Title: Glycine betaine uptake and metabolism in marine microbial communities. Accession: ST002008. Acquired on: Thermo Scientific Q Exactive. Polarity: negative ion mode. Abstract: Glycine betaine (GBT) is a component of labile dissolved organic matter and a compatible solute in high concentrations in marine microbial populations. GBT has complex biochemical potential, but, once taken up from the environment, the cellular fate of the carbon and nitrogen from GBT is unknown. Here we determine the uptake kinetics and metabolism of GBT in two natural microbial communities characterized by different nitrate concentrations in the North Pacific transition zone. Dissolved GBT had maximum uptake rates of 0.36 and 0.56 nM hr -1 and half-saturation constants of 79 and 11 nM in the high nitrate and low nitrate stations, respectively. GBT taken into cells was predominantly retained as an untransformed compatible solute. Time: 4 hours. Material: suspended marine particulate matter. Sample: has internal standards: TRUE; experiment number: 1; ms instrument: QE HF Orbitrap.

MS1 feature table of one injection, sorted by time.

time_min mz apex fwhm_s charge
18.44 245.914 1.8e5 29 -
18.44 157.012 1.1e5 10 -
18.45 92.024 5.9e5 8 -
18.45 124.051 3.9e5 6 -
18.45 138.066 2.8e5 8 -
18.45 111.055 2.6e5 16 -
18.45 216.089 2.1e5 9 -
18.45 99.019 2.0e5 20 -
18.45 111.019 1.9e5 12 -
18.45 137.035 1.8e5 22 -
18.45 161.046 1.7e5 8 -
18.45 191.975 1.4e5 10 -
18.45 119.024 1.4e5 6 -
18.45 114.019 1.4e5 30 -
18.45 117.018 1.1e5 7 -
18.45 116.024 1.1e5 11 -
18.45 173.083 1.1e5 7 -
18.49 163.062 4.0e5 23 -
18.49 90.009 2.2e5 14 -
18.49 187.062 1.4e5 9 -
18.49 165.019 1.3e5 62 -
18.50 88.003 1.1e5 8 -
18.53 63.999 1.4e5 15 -
18.55 66.009 4.8e5 17 -
18.55 65.997 2.5e5 16 -
18.55 232.924 1.5e5 15 -
18.55 227.989 1.4e5 8 -
18.56 61.998 2.5e5 9 -
18.56 198.078 1.2e5 14 -
18.61 80.010 1.1e5 21 -
18.62 227.995 2.2e5 9 -
18.64 253.903 2.4e5 10 -
18.67 141.001 1.1e5 20 -
18.69 227.990 2.0e5 7 -
18.69 138.019 1.4e5 8 -
18.69 203.929 1.3e5 16 -
18.69 112.998 9.7e4 5 -
18.70 146.072 1.3e5 10 -
18.70 174.941 8.9e4 8 -
18.72 118.040 4.6e5 7 -
18.72 280.906 1.6e5 30 -
18.73 61.036 3.7e5 45 -
18.75 105.935 1.4e5 40 -
18.75 150.959 9.5e4 24 -
18.77 184.937 1.5e5 61 -
18.80 214.933 1.3e5 20 -
18.81 61.004 4.7e5 7 -
18.81 222.930 1.4e5 38 -
18.83 92.024 5.9e5 7 -
18.83 122.035 5.8e5 10 -
18.83 96.969 4.0e5 128 -
18.83 107.024 3.4e5 7 -
18.83 149.046 3.0e5 9 -
18.83 138.066 2.1e5 18 -
18.83 256.947 2.0e5 29 -
18.83 119.024 2.0e5 5 -
18.83 144.056 1.8e5 25 -
18.83 111.019 1.6e5 8 -
18.83 216.089 1.3e5 9 -
18.84 61.027 3.2e5 50 -
18.84 227.992 2.0e5 12 -
18.86 60.957 3.1e5 14 -
18.86 84.008 1.6e5 48 -
18.87 191.975 1.7e5 32 -
18.87 256.911 1.4e5 9 -
18.89 192.972 1.6e5 21 -
18.89 88.003 1.4e5 15 -
18.92 227.994 1.4e5 11 -
18.94 163.062 4.7e5 5 -
18.94 177.077 2.4e5 18 -
18.94 60.967 2.2e5 10 -
18.94 198.078 2.1e5 5 -
18.94 164.046 1.5e5 9 -
18.94 63.999 1.4e5 12 -
18.95 241.923 1.4e5 6 -
18.95 112.985 1.4e5 48 -
18.97 214.934 1.7e5 11 -
18.97 61.008 1.5e5 17 -
19.03 173.083 2.1e5 7 -
19.03 171.138 1.2e5 12 -
19.03 203.928 9.2e4 7 -
19.06 61.998 1.9e5 9 -
19.08 157.012 1.3e5 9 -
19.08 117.019 1.1e5 6 -
19.08 192.972 1.1e5 28 -
19.09 113.035 1.5e5 6 -
19.14 100.039 1.7e5 13 -
19.15 80.011 1.5e5 5 -
19.17 227.993 2.0e5 13 -
19.17 72.008 1.5e5 5 -
19.17 87.019 1.3e5 56 -
19.17 314.881 1.0e5 8 -
19.18 105.935 1.2e5 21 -
19.18 110.023 9.5e4 5 -
19.20 84.019 1.5e5 13 -
19.20 94.029 1.2e5 14 -
19.20 129.055 1.0e5 9 -
19.22 163.062 6.9e5 6 -
19.22 92.024 6.5e5 6 -
19.22 105.045 6.5e5 5 -
19.22 121.051 5.8e5 8 -
19.22 134.035 5.6e5 6 -
19.22 66.009 5.3e5 5 -
19.22 90.009 5.3e5 4 -
19.22 130.040 5.3e5 7 -
19.22 159.067 5.3e5 6 -
19.22 150.066 4.8e5 5 -
19.22 157.051 4.7e5 7 -
19.22 162.067 4.3e5 4 -
19.22 175.062 4.3e5 7 -
19.22 108.019 4.2e5 6 -
19.22 186.078 3.9e5 4 -
19.22 124.051 3.8e5 8 -
19.22 149.046 3.5e5 7 -
19.22 189.078 3.3e5 6 -
19.22 121.040 3.0e5 5 -
19.22 161.046 2.9e5 7 -
19.22 172.062 2.8e5 12 -
19.22 93.008 2.8e5 5 -
19.22 198.078 2.7e5 13 -
19.22 202.073 2.5e5 5 -
19.22 166.061 2.4e5 5 -
19.22 99.019 2.4e5 10 -
19.22 216.089 2.3e5 8 -
19.22 146.071 2.3e5 5 -
19.22 184.062 2.2e5 11 -
19.22 137.035 2.1e5 27 -
19.22 97.040 2.0e5 14 -
19.22 111.019 2.0e5 15 -
19.22 152.046 1.9e5 15 -
19.22 123.019 1.8e5 8 -
19.22 201.078 1.8e5 5 -
19.22 146.035 1.8e5 12 -
19.22 286.889 1.3e5 7 -
19.23 164.046 1.6e5 6 -
19.23 89.013 1.6e5 20 -
19.23 222.930 1.3e5 13 -
19.25 61.027 2.8e5 26 -
19.25 150.959 1.4e5 21 -
19.25 88.003 1.2e5 23 -
19.31 61.998 2.2e5 10 -
19.31 202.073 2.0e5 11 -
19.31 80.011 1.3e5 16 -
19.32 84.008 1.8e5 8 -
19.32 138.019 1.4e5 37 -
19.32 141.000 9.1e4 11 -
19.34 175.062 4.7e5 13 -
19.34 93.008 3.1e5 10 -
19.34 97.040 2.6e5 7 -
19.34 116.024 2.1e5 6 -
19.34 190.073 1.7e5 11 -
19.36 117.018 1.0e5 11 -
19.40 164.046 1.8e5 8 -
19.40 129.091 1.4e5 32 -
19.40 100.039 1.3e5 12 -
19.40 96.056 1.1e5 12 -
19.42 130.040 4.6e5 7 -
19.42 86.024 3.7e5 23 -
19.42 66.009 3.0e5 6 -
19.42 137.035 1.7e5 10 -
19.42 144.056 1.6e5 5 -
19.42 87.019 1.3e5 9 -
19.43 94.979 4.6e5 169 -
19.45 227.993 1.7e5 7 -
19.46 61.011 1.4e5 15 -
19.46 165.019 9.1e4 11 -
19.48 63.999 1.7e5 25 -
19.48 184.937 1.1e5 9 -
19.50 230.967 1.0e5 15 -
19.53 245.914 1.9e5 6 -
19.56 227.989 2.2e5 41 -
19.56 314.882 1.0e5 7 -
19.57 191.975 1.1e5 6 -
19.57 190.918 9.8e4 6 -
19.60 61.017 2.3e5 12 -
19.60 80.916 7.8e4 6 -
19.62 166.061 2.4e5 7 -
19.62 144.056 2.2e5 15 -
19.62 123.019 1.6e5 7 -
19.62 150.030 1.4e5 12 -
19.64 61.036 2.8e5 16 -
19.64 60.978 2.2e5 57 -
19.65 72.008 1.5e5 14 -
19.67 89.013 1.4e5 9 -
19.68 116.933 7.8e4 4 -
19.70 107.024 4.5e5 11 -
19.70 150.066 4.3e5 28 -
19.70 216.089 1.7e5 15 -
19.70 201.078 1.6e5 17 -
19.70 156.056 1.2e5 10 -
19.71 136.051 6.6e5 16 -
19.71 112.998 1.6e5 9 -
19.71 173.083 1.5e5 12 -
19.71 188.057 1.1e5 15 -
19.73 146.035 2.0e5 14 -
19.73 210.078 1.6e5 15 -
19.73 135.055 1.4e5 17 -
19.73 100.039 1.1e5 5 -
19.73 203.929 1.1e5 6 -
19.73 179.057 9.8e4 7 -
19.76 96.056 1.2e5 5 -
19.76 184.937 1.2e5 8 -
19.78 164.046 1.9e5 14 -
19.78 94.029 1.8e5 12 -
19.78 133.059 1.6e5 7 -
19.78 191.057 1.1e5 4 -
19.78 203.093 8.2e4 14 -
19.79 274.909 1.7e5 13 -
19.81 82.029 6.7e5 10 -
19.81 66.009 6.6e5 13 -
19.81 65.997 4.4e5 6 -
19.81 82.040 4.2e5 16 -
19.81 108.019 3.6e5 28 -
19.81 69.008 2.5e5 15 -
19.81 61.006 1.8e5 6 -
19.81 152.046 1.5e5 16 -
19.81 108.056 1.4e5 9 -
19.81 192.972 1.4e5 7 -
19.81 161.082 1.1e5 7 -
19.82 198.078 2.2e5 18 -
19.82 113.035 2.1e5 27 -
19.82 140.046 1.7e5 21 -
19.82 87.019 1.5e5 31 -
19.87 141.000 1.2e5 28 -
19.87 213.088 1.0e5 7 -
19.90 61.017 2.7e5 8 -
19.90 88.003 1.5e5 18 -
19.92 132.983 5.8e5 35 -
19.92 61.027 3.4e5 30 -
19.93 265.910 1.6e5 101 -
19.93 256.947 1.4e5 21 -
19.95 60.967 2.3e5 21 -
19.95 138.030 1.9e5 8 -
19.95 61.009 1.7e5 17 -
19.95 203.928 1.4e5 5 -
19.95 61.037 1.2e5 7 -
19.95 100.003 9.8e4 8 -
19.96 184.937 1.7e5 19 -
19.96 117.018 1.6e5 7 -
19.96 214.933 1.5e5 44 -
19.96 129.055 1.3e5 9 -
19.96 165.019 9.9e4 16 -
19.98 140.046 2.1e5 18 -
19.98 338.896 1.1e5 4 -
20.01 61.036 3.3e5 16 -
20.01 172.062 3.1e5 10 -
20.01 201.078 1.9e5 13 -
20.01 227.992 1.7e5 11 -
20.01 133.059 1.4e5 7 -
20.01 108.056 1.3e5 16 -
20.01 110.024 1.0e5 13 -
20.02 60.870 6.5e5 10 -
20.02 101.023 1.8e5 50 -
20.02 107.037 1.1e5 7 -
20.04 157.123 3.5e5 90 -
20.06 210.059 2.2e5 91 -
20.06 232.924 1.1e5 11 -
20.07 114.935 1.5e5 9 -
20.09 130.040 6.5e5 5 -
20.09 157.051 5.7e5 7 -
20.09 90.009 5.1e5 5 -
20.09 159.067 4.6e5 7 -
20.09 160.051 3.7e5 10 -
20.09 119.024 3.6e5 3 -
20.09 162.066 3.3e5 6 -
20.09 121.040 3.2e5 6 -
20.09 187.062 3.2e5 15 -
20.09 93.008 2.9e5 6 -
20.09 144.056 2.8e5 4 -
20.09 173.046 2.6e5 10 -
20.09 161.046 2.6e5 12 -
20.09 216.089 2.4e5 11 -
20.09 133.040 2.3e5 11 -
20.09 198.078 2.2e5 13 -
20.09 146.071 2.0e5 24 -
20.09 174.067 1.9e5 4 -
20.09 156.056 1.8e5 9 -
20.09 150.030 1.8e5 22 -
20.09 225.089 1.5e5 5 -
20.09 191.057 1.4e5 5 -
20.09 135.055 1.4e5 10 -
20.10 146.035 2.1e5 15 -
20.10 92.049 1.9e5 149 -
20.10 112.998 8.7e4 11 -
20.12 108.019 3.8e5 12 -
20.12 110.035 3.7e5 7 -
20.12 152.046 3.0e5 8 -
20.12 100.039 1.5e5 27 -
20.12 178.062 1.5e5 5 -
20.12 138.030 1.2e5 5 -
20.12 286.889 1.1e5 12 -
20.12 94.029 1.1e5 5 -
20.13 89.023 1.0e5 21 -
20.15 193.073 1.3e5 8 -
20.15 214.933 1.1e5 25 -
20.16 61.005 2.9e5 22 -
20.16 61.006 1.9e5 14 -
20.20 165.019 1.7e5 10 -
20.20 256.947 1.0e5 7 -
20.20 346.877 9.0e4 21 -
20.21 61.036 2.8e5 12 -
20.21 202.073 2.4e5 4 -
20.21 166.062 2.0e5 17 -
20.21 134.071 1.6e5 20 -
20.21 253.903 1.3e5 16 -
20.21 129.091 1.1e5 28 -
20.23 118.040 6.8e5 4 -
20.23 96.969 4.1e5 64 -
20.23 121.040 3.8e5 4 -
20.23 119.024 3.2e5 11 -
20.23 173.046 2.6e5 8 -
20.23 133.040 2.3e5 8 -
20.23 280.906 2.2e5 51 -
20.23 123.019 1.5e5 29 -
20.23 120.019 1.5e5 4 -
20.23 205.073 1.3e5 6 -
20.23 96.056 1.1e5 5 -
20.26 203.928 1.9e5 16 -
20.29 238.949 2.4e5 37 -
20.31 87.019 1.1e5 13 -
20.31 191.093 9.7e4 7 -
20.34 337.906 1.9e5 53 -
20.34 96.056 1.3e5 13 -
20.34 244.904 1.0e5 9 -
20.35 248.922 2.1e5 37 -
20.35 285.907 9.3e4 11 -
20.37 60.957 3.4e5 37 -
20.37 110.043 1.0e5 7 -
20.38 113.035 1.5e5 15 -
20.38 150.030 1.2e5 5 -
20.38 141.965 1.2e5 15 -
20.40 236.915 1.6e5 17 -
20.43 256.911 3.0e5 24 -
20.43 135.055 1.9e5 11 -
20.45 105.935 1.3e5 16 -
20.46 162.066 3.1e5 10 -
20.46 61.036 2.2e5 11 -
20.46 146.071 2.0e5 8 -
20.46 239.923 2.0e5 9 -
20.46 61.005 1.9e5 19 -
20.46 297.886 1.3e5 7 -
20.46 200.094 1.3e5 7 -
20.48 112.985 1.8e5 53 -
20.48 289.897 1.8e5 39 -
20.49 157.051 6.6e5 7 -
20.49 130.040 5.9e5 9 -
20.49 133.040 2.1e5 10 -
20.49 173.082 1.8e5 38 -
20.49 173.046 1.8e5 8 -
20.49 216.089 1.7e5 8 -
20.49 164.046 1.6e5 24 -
20.49 160.062 1.2e5 7 -
20.49 98.035 1.1e5 7 -
20.49 265.910 1.1e5 7 -
20.51 150.066 5.3e5 14 -
20.51 159.067 5.2e5 10 -
20.51 116.024 2.9e5 9 -
20.51 201.078 2.5e5 12 -
20.51 166.061 2.3e5 8 -
20.51 146.035 2.2e5 7 -
20.51 178.062 2.0e5 12 -
20.51 190.073 2.0e5 14 -
20.51 172.062 1.9e5 7 -
20.51 114.019 1.9e5 61 -
20.51 183.067 1.9e5 8 -
20.51 174.067 1.6e5 7 -
20.51 127.050 1.5e5 17 -
20.51 89.013 1.4e5 7 -
20.51 138.019 1.4e5 35 -
20.51 134.071 1.3e5 6 -
20.52 61.005 2.3e5 9 -
20.52 227.990 1.9e5 23 -
20.54 304.921 1.5e5 22 -
20.54 133.059 1.2e5 13 -
20.54 328.879 9.4e4 7 -
20.55 101.034 1.2e5 19 -
20.55 318.892 1.1e5 9 -
20.57 346.877 1.4e5 8 -
20.57 227.916 1.4e5 5 -
20.60 259.920 2.6e5 50 -
20.60 342.879 1.6e5 9 -
20.62 345.887 1.3e5 5 -
20.62 165.019 8.8e4 7 -
20.62 100.039 8.6e4 7 -
20.63 60.978 2.2e5 11 -
20.63 309.893 1.7e5 11 -
20.63 61.010 1.5e5 7 -
20.65 61.036 2.7e5 50 -
20.66 146.035 1.7e5 16 -
20.69 138.019 1.5e5 11 -
20.69 118.008 1.1e5 13 -
20.71 60.975 1.3e5 8 -
20.71 117.018 1.1e5 22 -
20.74 418.867 1.7e5 36 -
20.76 362.875 1.6e5 12 -
20.76 334.897 1.5e5 31 -
20.76 325.892 1.1e5 7 -
20.77 173.082 1.6e5 13 -
20.77 88.003 1.4e5 12 -
20.77 395.861 1.4e5 9 -
